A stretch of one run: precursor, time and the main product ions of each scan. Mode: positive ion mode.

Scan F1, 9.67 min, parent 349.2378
79.054 12; 81.070 27; 83.049 12; 83.086 23; 93.070 28; 95.086 33; 105.070 12; 107.086 100; 108.089 12; 109.065 11; 109.101 13; 119.085 27; 121.101 33; 125.096 54; 131.086 24; 133.101 32; 135.116 14; 145.101 33; 159.117 26; 161.096 11; 161.133 12; 171.117 12; 173.133 23; 175.148 12; 183.117 13; 213.127 11; 215.180 45; 239.179 24; 257.190 44; 275.201 14; 287.199 24; 309.146 11; 315.196 11; 331.189 11; 331.226 11; 349.237 48

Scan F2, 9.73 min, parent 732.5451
99.080 5; 101.096 3; 115.075 12; 117.091 100; 118.095 5; 175.133 37; 233.175 11; 291.216 3; 447.347 8

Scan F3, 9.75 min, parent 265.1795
81.070 1; 83.086 1; 85.065 1; 87.044 8; 93.070 1; 95.086 3; 107.086 1; 109.065 1; 109.101 3; 121.101 2; 123.117 1; 128.954 3; 129.988 5; 133.102 1; 135.044 4; 135.080 1; 135.117 1; 142.126 1; 145.100 1; 147.117 2; 149.132 1; 159.117 1; 163.112 2; 187.149 1; 189.164 1; 191.107 7; 191.144 1; 192.111 1; 196.060 1; 203.143 1; 205.121 1; 209.117 11; 210.121 1; 219.174 6; 247.170 3; 265.180 100

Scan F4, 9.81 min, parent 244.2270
81.070 7; 83.086 19; 85.101 20; 95.085 34; 107.086 4; 107.967 25; 109.101 23; 111.044 3; 119.085 3; 123.117 8; 145.102 4; 147.080 4; 151.148 5; 157.101 7; 171.115 4; 183.175 7; 185.096 4; 185.133 7; 187.113 4; 189.092 6; 191.180 7; 199.148 3; 202.086 13; 226.182 6; 226.217 28; 227.106 4; 227.142 5; 227.180 7; 227.201 100; 228.205 8; 244.227 83

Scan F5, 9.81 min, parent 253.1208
81.070 3; 91.054 3; 95.086 10; 105.034 11; 107.086 3; 109.101 7; 119.086 6; 121.101 7; 135.117 7; 175.075 97; 176.079 16; 184.889 10; 195.013 3; 207.081 9; 220.087 6; 235.112 100; 236.116 27; 253.121 65

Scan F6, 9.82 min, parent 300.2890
100.076 80; 101.079 5; 104.071 3; 282.279 9; 283.282 3; 300.289 100

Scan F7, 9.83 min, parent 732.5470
99.080 6; 101.096 6; 115.075 17; 117.091 100; 118.095 7; 175.133 39; 176.137 5; 233.175 17; 291.217 4; 447.347 9

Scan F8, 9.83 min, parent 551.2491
249.003 5; 325.235 100; 326.239 22; 551.244 11

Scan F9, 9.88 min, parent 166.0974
84.045 3; 84.960 94; 95.049 5; 102.970 21; 120.981 8; 124.087 100; 125.071 8; 125.082 9; 125.090 7; 125.986 3; 143.997 5; 166.097 31

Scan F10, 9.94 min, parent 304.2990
91.054 49; 92.058 4; 212.237 27; 213.241 5; 304.299 100

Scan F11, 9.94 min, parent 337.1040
91.054 2; 195.122 1; 296.151 1; 337.104 100

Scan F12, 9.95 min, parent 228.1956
81.070 44; 83.086 37; 85.065 9; 90.977 9; 91.055 7; 93.070 15; 95.086 100; 96.089 9; 97.065 10; 97.101 27; 105.070 10; 107.086 7; 109.101 62; 110.105 8; 111.081 10; 119.086 18; 119.975 10; 121.101 10; 123.081 6; 123.117 10; 130.159 12; 133.101 22; 135.117 8; 137.097 7; 147.117 11; 149.133 6; 151.040 8; 151.149 10; 163.965 11; 175.148 60; 176.151 9; 193.159 27; 194.163 6; 211.128 10; 211.169 12; 228.198 11

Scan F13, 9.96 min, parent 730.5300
87.044 10; 97.065 20; 115.075 100; 116.078 4; 117.091 53; 173.117 3; 175.133 24; 233.176 4; 323.159 21; 447.347 5; 459.134 5; 670.879 3

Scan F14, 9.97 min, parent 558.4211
85.102 15; 87.044 15; 89.060 100; 117.091 10; 133.086 54; 134.089 3; 177.112 15; 215.201 10; 541.394 7

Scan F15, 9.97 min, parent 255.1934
95.086 1; 195.138 1; 255.193 100

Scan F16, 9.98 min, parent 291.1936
81.070 3; 91.054 2; 93.070 3; 95.086 3; 97.065 2; 107.049 2; 107.085 2; 109.101 2; 111.080 2; 116.053 3; 121.102 3; 123.044 2; 133.101 2; 135.080 7; 135.117 2; 137.059 3; 149.096 2; 151.076 8; 152.078 2; 157.102 2; 161.133 2; 173.134 2; 175.111 2; 187.111 2; 187.149 2; 189.092 2; 191.143 18; 192.147 3; 215.143 2; 217.124 2; 231.139 19; 231.174 2; 247.170 2; 259.171 2; 273.186 6; 291.193 100

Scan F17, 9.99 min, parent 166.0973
84.045 3; 84.960 58; 102.970 12; 120.981 5; 124.087 100; 125.071 9; 125.082 8; 125.091 7; 143.997 4; 166.098 33

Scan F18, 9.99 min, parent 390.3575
149.024 100; 167.034 9; 323.159 20; 390.357 24

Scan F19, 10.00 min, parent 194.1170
89.060 2; 95.049 13; 107.049 5; 123.081 2; 135.044 56; 136.048 6; 149.060 4; 167.070 18; 194.118 100

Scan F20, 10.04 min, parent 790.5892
99.081 6; 101.096 5; 115.075 14; 117.091 100; 118.094 5; 175.133 37; 176.137 4; 233.175 13; 291.215 3; 447.348 9

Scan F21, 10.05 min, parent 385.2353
95.086 4; 107.085 3; 214.181 4; 325.214 100; 326.217 32; 344.135 8; 385.237 44

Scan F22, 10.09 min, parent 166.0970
84.045 3; 84.960 32; 102.970 7; 124.087 100; 125.071 9; 125.082 11; 125.091 8; 166.097 33

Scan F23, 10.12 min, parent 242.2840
85.101 18; 86.105 1; 200.201 1; 201.204 3; 242.284 100

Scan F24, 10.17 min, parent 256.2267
79.054 9; 81.070 70; 83.086 53; 84.089 7; 91.054 9; 93.070 14; 95.086 100; 96.089 9; 97.065 8; 97.101 66; 98.105 9; 105.070 10; 107.085 15; 109.101 55; 110.105 7; 111.081 9; 111.117 29; 119.086 17; 121.101 42; 123.117 28; 125.096 14; 133.101 21; 135.117 17; 137.096 11; 137.133 16; 139.112 20; 147.117 26; 151.112 14; 161.133 10; 165.128 13; 179.180 8; 203.180 58; 204.184 12; 221.190 35; 239.201 11; 256.227 25

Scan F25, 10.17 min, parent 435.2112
115.075 29; 146.982 31; 203.045 8; 221.056 11; 321.144 100; 322.147 17; 337.159 4

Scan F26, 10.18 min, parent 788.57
87.044 17; 91.927 3; 97.065 14; 102.903 4; 115.075 100; 116.078 4; 117.091 51; 175.133 13; 177.129 4; 186.834 3; 212.147 3; 226.950 4; 233.174 5; 261.179 4

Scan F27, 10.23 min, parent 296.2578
81.070 39; 83.086 13; 93.070 14; 95.086 42; 97.065 6; 97.101 9; 107.086 19; 109.101 76; 119.086 17; 121.101 18; 123.117 22; 127.112 89; 128.115 9; 133.101 8; 135.117 40; 137.096 18; 137.133 9; 139.112 7; 149.133 17; 153.128 17; 169.122 45; 170.126 6; 170.154 9; 173.133 7; 185.073 10; 189.091 9; 191.143 8; 195.137 7; 233.154 17; 233.227 8; 241.135 20; 243.211 11; 261.221 22; 279.232 100; 280.235 22; 296.259 23

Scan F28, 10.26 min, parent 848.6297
99.080 8; 101.096 6; 115.076 16; 117.091 100; 118.094 8; 175.133 38; 233.176 11; 447.348 9

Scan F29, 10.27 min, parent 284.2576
81.070 80; 83.086 43; 93.070 16; 95.086 60; 97.101 39; 107.086 10; 109.101 51; 111.080 8; 111.117 22; 119.086 14; 121.101 15; 123.117 46; 125.133 12; 133.101 20; 135.117 14; 137.133 12; 141.127 100; 142.131 13; 147.117 16; 149.133 14; 151.112 9; 151.148 9; 161.133 13; 165.128 10; 175.148 10; 221.227 15; 231.211 51; 232.214 12; 239.237 14; 243.136 9; 243.288 37; 249.221 43; 250.225 11; 267.232 26; 268.235 8; 284.259 35

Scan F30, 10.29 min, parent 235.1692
123.044 2; 179.107 26; 180.110 4; 235.169 100

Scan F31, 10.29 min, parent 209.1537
107.086 1; 117.959 4; 121.101 2; 135.970 2; 139.123 1; 149.133 1; 150.066 24; 150.103 1; 151.039 1; 151.071 1; 153.091 2; 168.077 18; 192.101 3; 193.122 2; 209.154 100

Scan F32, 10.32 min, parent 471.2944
136.073 12; 358.211 100; 359.214 27; 471.295 38

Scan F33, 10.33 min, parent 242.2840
85.101 15; 86.105 1; 184.889 1; 242.284 100

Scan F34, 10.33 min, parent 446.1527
184.889 4; 318.240 100; 319.244 29

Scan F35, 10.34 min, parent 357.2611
88.076 2; 102.091 1; 106.086 2; 296.295 1; 340.358 2; 357.262 100

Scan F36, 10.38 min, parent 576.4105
87.044 19; 89.060 100; 90.063 4; 121.065 33; 122.068 3; 131.070 7; 133.086 72; 134.089 7; 147.081 15; 165.091 25; 175.096 3; 177.113 24; 209.118 7; 233.190 29; 234.193 6; 277.216 46; 278.220 11; 321.242 8; 447.261 12; 447.348 7; 448.262 6; 559.386 23; 560.387 14; 576.409 6

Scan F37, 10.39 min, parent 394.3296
81.070 2; 89.059 2; 90.976 2; 93.070 2; 95.085 2; 97.065 2; 107.086 2; 109.065 2; 109.101 3; 119.086 2; 158.059 2; 197.131 2; 394.330 100

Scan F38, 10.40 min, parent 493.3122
111.042 1; 114.091 6; 155.068 1; 171.063 1; 180.138 1; 336.227 4; 357.148 10; 358.151 3; 381.189 1; 425.133 1; 449.312 3; 493.314 100

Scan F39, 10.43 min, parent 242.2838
85.101 16; 86.105 1; 99.117 1; 184.889 1; 242.284 100

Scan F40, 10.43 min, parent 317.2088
81.070 2; 95.085 2; 105.070 1; 109.101 2; 121.101 1; 161.097 1; 231.138 2; 262.144 42; 299.201 2; 317.209 100

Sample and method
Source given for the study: environmental samples
Acquired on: Q Exactive
Study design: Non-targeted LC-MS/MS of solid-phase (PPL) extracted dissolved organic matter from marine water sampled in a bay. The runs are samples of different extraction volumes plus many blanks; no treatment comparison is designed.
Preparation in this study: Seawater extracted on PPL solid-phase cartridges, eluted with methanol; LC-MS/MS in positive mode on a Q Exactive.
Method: positive mode
Extract: PPL solid-phase extraction
Material: seawater dissolved organic matter
Title: Marine DOM Hawaii K-Bay Survey
MassIVE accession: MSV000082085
